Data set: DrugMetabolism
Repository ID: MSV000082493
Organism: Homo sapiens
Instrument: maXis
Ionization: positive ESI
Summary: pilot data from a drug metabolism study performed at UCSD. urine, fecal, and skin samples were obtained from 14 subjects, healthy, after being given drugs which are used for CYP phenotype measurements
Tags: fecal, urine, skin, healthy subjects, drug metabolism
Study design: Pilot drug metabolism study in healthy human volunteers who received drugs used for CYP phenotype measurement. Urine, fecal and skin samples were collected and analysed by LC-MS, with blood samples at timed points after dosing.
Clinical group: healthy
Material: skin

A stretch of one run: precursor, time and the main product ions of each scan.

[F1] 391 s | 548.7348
m/z 108.083 10000, 175.131 9028, 117.089 8628, 87.040 3987, 157.119 3481, 99.078 3037, 137.105 2617, 233.173 2595, 166.127 2405, 291.216 2109, 115.072 1877, 425.306 1371, 231.161 1140, 367.267 1118, 541.386 1097, 298.351 1076, 173.117 1013, 545.413 949, 118.091 865, 337.107 844, 337.143 844, 532.468 801, 262.706 739, 310.279 717, 344.064 696, 483.350 696, 119.079 675, 133.088 675, 195.122 675, 125.133 654, 546.321 654, 376.676 612, 177.159 570, 207.136 570, 261.088 570, 451.181 570.

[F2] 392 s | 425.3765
m/z 425.381 10000, 180.988 8413, 205.194 4177, 407.369 3955, 139.115 3037, 217.196 2479, 423.367 2340, 245.227 2312, 161.133 2173, 367.186 2145, 191.179 2034, 271.242 1895, 121.098 1866, 123.112 1727, 175.147 1727, 408.374 1532, 137.135 1449, 152.992 1449, 177.161 1393, 219.203 1282, 173.130 1198, 309.263 1198, 237.053 1170, 189.152 1115, 201.160 1115, 219.164 1086, 361.823 1086, 366.241 1003, 237.132 975, 307.206 975, 165.127 947, 232.210 947, 165.089 919, 295.240 919, 423.205 919, 131.080 864.

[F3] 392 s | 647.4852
m/z 337.105 10000, 117.088 4844, 175.132 4277, 115.108 3501, 173.153 3291, 101.092 1737, 233.176 1716, 338.107 1473, 291.222 993, 645.468 986, 407.299 878, 108.083 831, 647.486 493, 425.305 453, 166.124 439, 174.158 419, 137.103 405, 99.076 399, 115.072 372, 231.204 372, 310.238 338, 117.061 318, 135.098 297, 350.269 291, 392.250 291, 349.247 284, 467.358 277, 133.081 270, 234.187 270, 215.162 257, 508.451 250, 413.321 237, 541.824 237, 408.313 216, 176.133 210, 324.187 210.

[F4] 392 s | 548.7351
m/z 108.083 10000, 117.088 9604, 137.104 5283, 175.133 4897, 233.173 3408, 87.039 2185, 99.078 1945, 115.073 1813, 157.123 1753, 234.181 1488, 166.125 1321, 337.112 1321, 173.116 1224, 204.153 1044, 195.142 1008, 291.212 996, 541.389 912, 367.263 828, 483.357 816, 158.125 684, 425.310 684, 135.098 600, 309.230 552, 209.170 540, 118.091 492, 349.271 468, 294.277 456, 299.306 456, 79.061 444, 292.223 432, 310.229 432, 426.314 420, 95.083 408, 532.495 408, 289.204 396, 496.523 396.

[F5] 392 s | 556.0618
m/z 553.443 10000, 175.131 5220, 554.442 4575, 117.086 3804, 195.803 3599, 108.083 3445, 233.175 3110, 447.290 2957, 137.102 2725, 186.122 2520, 195.148 2185, 397.348 2083, 81.028 2031, 166.124 2031, 389.244 1799, 505.337 1620, 115.067 1543, 273.166 1516, 234.830 1490, 224.169 1465, 398.268 1465, 253.850 1388, 157.120 1362, 244.170 1260, 251.186 1234, 100.081 1080, 506.339 1054, 167.134 1028, 536.501 1028, 536.471 951, 552.645 925, 318.851 900, 261.122 848, 387.231 848, 158.135 823, 243.158 823.

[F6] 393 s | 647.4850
m/z 337.104 10000, 117.088 7827, 175.132 5317, 173.154 4670, 115.108 3848, 233.174 2505, 231.196 1544, 115.073 1162, 101.091 1100, 338.108 1049, 234.179 811, 349.257 723, 174.152 671, 291.218 609, 118.092 604, 203.164 527, 645.501 522, 645.468 460, 173.118 450, 99.077 429, 309.230 367, 647.489 362, 108.083 346, 135.102 341, 145.120 341, 87.039 336, 425.312 320, 159.132 294, 408.310 269, 235.181 263, 407.301 258, 232.184 253, 334.223 253, 350.265 248, 367.269 243, 174.124 238.

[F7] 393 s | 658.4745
m/z 173.151 10000, 115.109 8511, 214.155 8325, 81.027 6123, 272.195 3677, 243.174 3477, 185.135 3306, 231.197 3176, 233.173 3105, 175.132 2561, 411.364 2103, 117.088 2061, 330.239 1860, 101.091 1803, 116.115 1774, 206.138 1603, 301.715 1603, 543.387 1273, 301.224 1245, 174.154 1187, 232.197 1173, 347.285 1016, 289.245 1002, 475.841 1002, 427.300 987, 429.271 973, 157.121 901, 447.292 901, 330.741 887, 607.400 873, 656.501 873, 655.532 844, 430.279 801, 203.161 787, 244.175 744, 273.196 744.

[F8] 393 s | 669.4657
m/z 669.466 10000, 117.089 1494, 175.132 1277, 108.082 1084, 666.535 923, 667.534 649, 233.172 642, 166.126 625, 244.165 555, 215.145 484, 87.040 428, 196.137 410, 667.491 386, 137.105 382, 365.137 382, 99.075 379, 157.121 379, 665.535 375, 101.094 354, 185.136 340, 185.116 330, 115.108 312, 447.290 312, 666.483 312, 159.138 305, 666.989 305, 234.181 298, 505.333 270, 81.027 260, 224.171 256, 253.847 253, 563.368 246, 291.217 242, 447.264 242, 176.132 235, 231.162 235.

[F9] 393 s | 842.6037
m/z 842.600 10000, 186.124 4861, 175.131 4285, 244.164 3613, 233.177 2971, 117.088 2856, 101.090 2693, 840.617 2266, 841.092 2266, 840.661 2201, 447.295 1855, 115.074 1692, 839.623 1659, 795.536 1642, 563.389 1543, 108.083 1494, 621.419 1494, 157.103 1412, 679.458 1412, 737.501 1395, 387.240 1379, 738.501 1379, 331.224 1298, 680.459 1281, 291.220 1199, 839.541 1182, 505.328 1166, 525.355 1166, 197.115 1149, 389.255 1116, 87.042 1100, 603.391 1084, 445.277 1068, 137.103 1018, 337.763 1018, 99.077 1002.

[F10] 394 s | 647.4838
m/z 117.088 10000, 115.109 6860, 173.153 4834, 175.131 4675, 337.105 4651, 233.175 2722, 101.093 1146, 115.073 1052, 291.217 1043, 231.193 1011, 99.077 917, 116.113 773, 174.153 698, 159.133 627, 176.135 586, 234.176 443, 407.303 401, 645.502 387, 203.158 384, 349.262 381, 338.108 369, 157.120 357, 108.083 313, 118.093 299, 465.343 287, 135.100 273, 350.265 267, 645.472 258, 425.311 231, 408.306 214, 77.055 208.

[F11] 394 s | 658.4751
m/z 173.153 10000, 115.109 5576, 185.134 4612, 81.026 3113, 214.157 3037, 117.089 2725, 231.195 2634, 243.175 2213, 175.132 1536, 272.198 1396, 174.158 1162, 427.302 1107, 289.233 1038, 371.237 1038, 301.218 1003, 330.238 961, 101.092 934, 429.276 920, 543.391 830, 233.180 754, 272.696 657, 301.720 657, 487.328 657, 232.203 560, 307.252 553, 545.364 526, 115.071 512, 231.164 498, 330.744 498, 347.278 498, 291.217 484, 116.111 477, 655.524 457, 108.084 450, 313.204 436, 369.260 401.

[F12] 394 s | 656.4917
m/z 173.152 10000, 214.154 8882, 115.108 6938, 185.134 5957, 117.088 5913, 81.027 5078, 243.178 4375, 231.195 3672, 175.131 2164, 272.194 1906, 487.323 1758, 429.282 1748, 301.219 1693, 174.158 1655, 411.367 1637, 233.175 1453, 339.108 1406, 338.107 1259, 311.217 1202, 337.107 1147, 371.239 1101, 101.093 990, 291.213 944, 215.157 842, 654.519 805, 347.277 795, 203.156 786, 412.360 768, 116.110 759, 385.261 648, 289.233 638, 653.506 620, 485.347 592, 430.285 583, 427.295 546, 301.719 527.

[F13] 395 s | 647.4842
m/z 117.088 10000, 115.109 7842, 173.152 7407, 175.132 7280, 337.103 4473, 233.174 3589, 291.217 1742, 115.072 1337, 101.092 1301, 231.194 1177, 174.154 1135, 99.075 961, 176.136 944, 349.261 817, 118.091 724, 116.113 687, 108.082 674, 234.180 569, 203.162 448, 338.110 422, 407.304 398, 232.185 355, 159.137 350, 157.121 338, 292.223 331, 483.357 279, 166.130 276, 145.120 272, 87.040 255, 309.240 248, 173.115 246, 289.243 243, 523.385 231, 135.098 224, 77.055 217, 367.268 205.

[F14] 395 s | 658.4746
m/z 173.152 10000, 214.153 6631, 115.109 6499, 185.134 5835, 117.088 3689, 81.026 3604, 243.175 3208, 233.175 2422, 272.195 1931, 231.193 1868, 175.132 1768, 174.157 1456, 301.218 1309, 429.281 1256, 371.240 1097, 487.318 1097, 101.093 908, 116.113 892, 272.699 823, 369.261 707, 301.719 654, 427.307 559, 291.217 549, 255.158 544, 655.517 544, 347.284 517, 543.381 512, 313.205 480, 232.196 470, 387.279 470, 289.236 443, 412.366 417, 656.468 406, 108.082 380, 330.234 375, 215.155 369.

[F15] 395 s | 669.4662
m/z 669.466 10000, 666.988 380, 667.486 335, 115.108 256, 173.153 234, 214.155 221, 666.529 220, 243.177 210, 166.127 203, 667.547 195, 185.132 174, 195.149 174, 117.087 167, 233.175 164, 272.200 163, 99.077 157, 108.082 157, 175.131 142, 137.104 137, 563.376 119, 447.289 116, 186.131 103, 389.254 101, 456.325 95, 665.549 93, 231.196 85, 621.420 84, 87.039 82, 195.806 80, 273.187 77, 330.240 73, 302.216 72, 365.139 72, 291.217 69, 619.409 68.

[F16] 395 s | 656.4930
m/z 173.152 10000, 115.109 8984, 214.155 7212, 185.134 5479, 117.088 3657, 231.196 3499, 243.177 3296, 81.026 3254, 272.194 1752, 175.130 1666, 233.175 1648, 101.093 1630, 371.241 1630, 429.281 1367, 289.239 1288, 174.155 1007, 369.260 940, 543.390 891, 301.223 861, 487.319 818, 337.106 751, 387.274 696, 485.344 659, 561.407 629, 411.362 604, 311.223 592, 115.069 537, 157.120 537, 307.259 537, 445.316 537, 503.356 513, 232.194 494, 159.138 488, 313.198 482, 653.513 476, 559.390 470.

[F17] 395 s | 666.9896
m/z 117.089 10000, 175.131 7632, 233.175 5732, 108.083 5532, 666.988 5439, 137.103 4680, 663.461 3311, 115.074 3257, 214.156 3232, 173.151 3005, 663.515 2925, 272.196 2473, 101.093 2354, 115.108 2168, 664.523 2048, 243.177 1941, 157.122 1902, 234.177 1543, 204.155 1516, 665.449 1489, 166.123 1316, 607.392 1290, 99.079 1263, 365.135 1237, 87.041 1157, 195.146 1091, 664.474 1077, 407.309 1050, 118.091 1011, 291.220 970, 109.085 944, 159.141 944, 173.119 944, 495.273 931, 389.253 917, 541.393 917.

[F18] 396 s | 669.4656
m/z 669.466 10000, 666.987 601, 667.496 434, 214.155 380, 173.152 356, 117.088 344, 175.131 255, 137.103 205, 231.195 188, 166.125 164, 185.131 164, 115.109 151, 666.533 146, 233.179 145, 81.026 142, 108.083 137, 301.217 135, 563.380 131, 99.077 130, 243.178 112, 101.091 110, 291.218 106, 195.150 105, 195.805 96, 87.042 91, 115.070 91, 658.470 84, 389.253 82, 505.335 80, 665.535 78, 272.194 76, 186.119 73, 330.240 73.

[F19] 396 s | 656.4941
m/z 173.152 10000, 214.154 6738, 115.109 6694, 185.133 6035, 243.176 5127, 81.027 4690, 231.195 4343, 117.088 2666, 233.174 2568, 272.195 2318, 175.131 2130, 289.237 1326, 369.259 1301, 429.283 1133, 101.093 1094, 347.282 897, 174.155 877, 371.244 877, 116.112 781, 99.078 776, 291.218 771, 301.214 771, 487.324 742, 337.106 699, 301.722 651, 298.741 646, 561.394 641, 653.507 612, 619.439 593, 159.136 578, 255.155 573, 176.135 554, 157.118 544, 234.178 530, 108.081 521, 445.311 506.

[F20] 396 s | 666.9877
m/z 117.088 10000, 666.991 6768, 233.173 5938, 175.133 5278, 108.082 4963, 173.152 4182, 663.455 3550, 214.154 3074, 99.075 3062, 166.128 2781, 115.073 2720, 243.176 2280, 137.104 2244, 157.121 2231, 115.110 2085, 664.512 1902, 664.455 1769, 231.192 1757, 495.267 1622, 87.041 1598, 289.241 1561, 204.153 1403, 291.222 1378, 101.092 1305, 663.505 1305, 608.390 1219, 496.268 1110, 272.200 1073, 309.218 1000, 607.380 963, 658.493 963, 301.212 915, 174.153 903, 173.120 891.

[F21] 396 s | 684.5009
m/z 117.087 10000, 175.131 6733, 233.174 6396, 108.083 4819, 99.077 4607, 291.216 4355, 137.105 3855, 166.127 3242, 157.122 2615, 87.039 2454, 115.073 2278, 115.109 1890, 243.176 1615, 307.256 1615, 118.092 1501, 195.148 1451, 365.139 1415, 367.143 1301, 173.153 1289, 214.158 1265, 308.262 1189, 349.256 1177, 231.197 1164, 204.155 1152, 366.138 1089, 174.153 976, 116.080 901, 116.109 764, 251.189 764, 408.312 764, 272.199 751, 273.202 726, 173.111 714, 176.141 688, 339.119 676, 425.311 663.

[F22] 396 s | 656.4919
m/z 173.152 10000, 214.155 8472, 115.109 7578, 185.134 6362, 243.176 5737, 81.027 4360, 117.088 4043, 272.198 3325, 231.195 2900, 233.175 2374, 175.131 2023, 174.154 1451, 289.237 1445, 429.279 1355, 301.218 1187, 371.239 1128, 101.094 932, 487.324 883, 272.699 808, 311.218 758, 387.269 656, 347.282 652, 251.182 634, 291.214 603, 601.430 584, 232.193 581, 330.241 572, 543.385 544, 427.300 513, 99.077 479, 545.361 444, 176.135 441, 485.346 438, 503.353 438, 561.395 426, 255.154 416.

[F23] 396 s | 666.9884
m/z 117.089 10000, 175.133 5684, 233.176 5508, 666.987 4678, 173.151 4319, 663.457 4045, 108.083 3916, 214.156 3572, 115.073 2942, 663.517 2827, 157.122 2712, 195.149 2598, 231.194 2324, 115.110 2167, 204.153 2080, 185.135 1937, 607.394 1808, 664.517 1736, 365.141 1678, 137.103 1664, 99.074 1650, 101.092 1578, 665.429 1506, 87.040 1406, 330.242 1349, 552.322 1191, 664.463 1133, 159.138 1061, 176.133 975, 215.156 961, 291.218 933, 609.408 933.

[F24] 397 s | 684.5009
m/z 117.088 10000, 175.132 9258, 108.083 6597, 233.176 4199, 307.263 3455, 166.127 2993, 157.122 2981, 137.105 2703, 173.153 2455, 115.107 1991, 291.216 1991, 87.038 1808, 195.147 1808, 99.076 1561, 115.071 1475, 118.091 1334, 366.139 1302, 349.255 1141, 101.092 1130, 681.554 1077, 483.347 980, 204.153 829, 541.398 732, 269.722 721, 173.117 699, 682.512 689, 231.192 678, 350.262 635, 214.154 624, 272.196 614, 542.390 614, 224.177 603, 425.309 603, 176.137 592, 658.483 581, 251.186 560.

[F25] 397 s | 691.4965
m/z 117.088 10000, 175.133 9785, 233.176 5752, 166.127 5327, 173.153 5264, 99.077 4509, 137.104 4509, 108.084 4458, 115.107 4033, 227.200 3870, 243.174 3328, 214.153 3311, 195.148 3098, 186.123 2952, 447.300 2935, 235.163 2903, 195.804 2771, 563.373 2771, 231.192 2295, 621.412 2229, 157.104 2213, 101.094 2164, 215.143 2164, 185.132 2147, 505.330 2083, 115.073 1885, 87.040 1770, 244.166 1770, 159.138 1688, 272.196 1573, 273.193 1558, 389.254 1558, 331.243 1476, 224.173 1443, 234.182 1426, 217.175 1394.

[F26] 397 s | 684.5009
m/z 117.088 10000, 175.132 8047, 233.175 5425, 108.082 4102, 115.072 3574, 166.126 3477, 137.104 3345, 99.077 2874, 291.218 2554, 307.262 2266, 87.041 2098, 101.092 1835, 157.119 1587, 173.154 1389, 115.110 1282, 483.358 1201, 262.195 1186, 425.315 1125, 118.092 1009, 195.149 1003, 159.134 968, 349.259 928, 204.152 912, 231.160 806, 367.266 730, 367.145 710, 176.136 659, 301.216 659, 231.195 644, 224.166 629, 681.558 588, 214.149 558, 465.350 527, 215.164 517, 308.266 456, 196.150 451.

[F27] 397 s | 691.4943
m/z 117.088 10000, 137.104 8965, 175.133 6704, 173.152 5659, 233.174 5581, 166.125 4521, 215.147 4392, 101.093 4238, 195.149 4187, 108.082 4070, 273.189 3748, 291.216 3708, 99.076 3630, 115.108 3438, 157.120 3359, 186.122 3320, 214.156 2881, 195.806 2637, 227.199 2351, 244.167 2184, 505.334 1990, 81.027 1976, 204.152 1796, 231.193 1796, 224.167 1770, 234.830 1693, 563.375 1693, 87.040 1576, 253.842 1576, 389.249 1576, 206.140 1511, 301.222 1473, 447.294 1409, 196.137 1370, 272.704 1370, 485.344 1356.

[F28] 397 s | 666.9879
m/z 666.988 10000, 117.088 7446, 173.154 7422, 233.175 5923, 663.458 5640, 175.132 5073, 99.077 4402, 115.108 4238, 663.505 3833, 108.082 3447, 664.523 3286, 231.193 2881, 214.157 2800, 166.123 2617, 115.073 2556, 157.121 2515, 495.263 2354, 243.176 2251, 101.093 2150, 195.149 2130, 551.332 1947, 291.220 1866, 496.270 1785, 658.469 1765, 272.199 1683, 607.397 1683, 365.138 1460, 664.454 1440, 659.470 1379, 81.028 1318, 552.329 1298.

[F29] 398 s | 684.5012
m/z 117.087 10000, 175.131 9180, 108.082 5459, 137.105 4841, 233.175 4819, 166.125 2927, 115.072 2627, 307.261 2382, 99.077 2278, 87.041 1906, 195.148 1906, 101.092 1680, 291.217 1638, 157.120 1459, 367.270 1153, 118.092 1120, 681.562 1106, 204.150 1073, 425.311 927, 309.227 856, 234.177 847, 176.132 833, 483.345 828, 366.140 743, 349.253 720, 115.108 701, 309.278 654, 541.396 551, 173.154 508, 465.344 475, 680.562 475, 367.142 471, 599.438 443, 682.550 443, 185.129 428, 308.269 428.

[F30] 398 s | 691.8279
m/z 117.088 10000, 108.083 8911, 137.105 7163, 233.176 6689, 166.125 5830, 215.145 4338, 175.134 4070, 447.291 3889, 115.072 3877, 173.153 3325, 157.121 3274, 195.804 3145, 101.092 2939, 227.199 2490, 621.416 2388, 389.257 2362, 186.123 2336, 195.148 2323, 99.077 2285, 185.132 2272, 81.026 2183, 244.164 2131, 563.377 2080, 273.185 1848, 505.334 1848, 87.040 1759, 224.172 1746, 291.217 1746, 680.473 1746, 679.454 1720, 214.157 1669, 196.137 1631, 204.155 1617, 115.108 1592, 301.218 1578, 214.137 1438.
